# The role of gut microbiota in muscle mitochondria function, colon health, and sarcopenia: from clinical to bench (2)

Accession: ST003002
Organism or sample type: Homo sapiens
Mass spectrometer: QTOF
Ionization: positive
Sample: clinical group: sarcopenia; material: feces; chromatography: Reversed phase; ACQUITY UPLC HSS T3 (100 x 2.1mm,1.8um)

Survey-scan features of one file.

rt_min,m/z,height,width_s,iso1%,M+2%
13.24,80.948,2.6e2,4,-,-
13.26,100.957,4.2e2,23,-,-
13.29,108.962,5.1e2,54,-,-
13.34,234.890,3.8e2,29,-,-
13.36,295.956,2.9e2,6,-,-
13.37,158.939,4.4e2,4,-,-
13.38,262.980,3.3e2,7,-,-
13.39,116.927,2.9e2,3,-,-
13.41,168.983,5.5e2,55,-,-
13.47,145.966,3.3e2,11,-,-
13.50,85.943,3.2e2,4,-,-
13.50,160.949,2.6e2,5,-,-
13.52,99.924,4.6e2,52,-,-
13.52,100.957,4.3e2,15,-,-
13.52,100.973,3.1e2,5,-,-
13.52,143.994,2.3e2,5,-,-
13.54,71.929,2.7e2,4,-,-
13.55,61.527,4.2e2,34,-,-
13.56,233.004,3.7e2,20,-,-
13.57,131.974,3.5e2,20,-,-
13.57,170.982,3.2e2,25,-,-
13.57,118.909,3.4e2,3,-,-
13.65,100.076,3.3e2,18,-,-
13.69,81.938,3.8e2,8,-,-
13.69,234.890,3.0e2,6,-,-
13.70,240.987,3.6e2,19,-,-
13.71,71.930,3.4e2,8,-,-
13.72,100.977,3.5e2,4,-,-
13.72,101.008,3.3e2,14,-,-
13.73,118.910,3.0e2,6,-,-
13.74,194.962,2.7e2,6,-,-
13.74,535.881,2.6e2,5,-,-
13.75,130.966,3.8e2,19,-,-
13.77,148.977,2.8e2,2,-,-
13.80,100.974,4.4e2,5,-,-
13.80,100.957,3.4e2,4,-,-
13.80,80.948,3.3e2,5,-,-
13.82,371.941,2.7e2,6,-,-
13.83,81.938,3.3e2,8,-,-
13.87,184.044,3.0e2,6,-,-
13.88,183.953,3.4e2,5,-,-
13.88,71.930,2.9e2,5,-,-
13.88,118.909,2.6e2,6,-,-
13.89,116.928,3.9e2,5,-,-
13.91,371.941,2.9e2,4,-,-
13.92,130.966,3.0e2,4,-,-
13.93,100.958,2.9e2,3,-,-
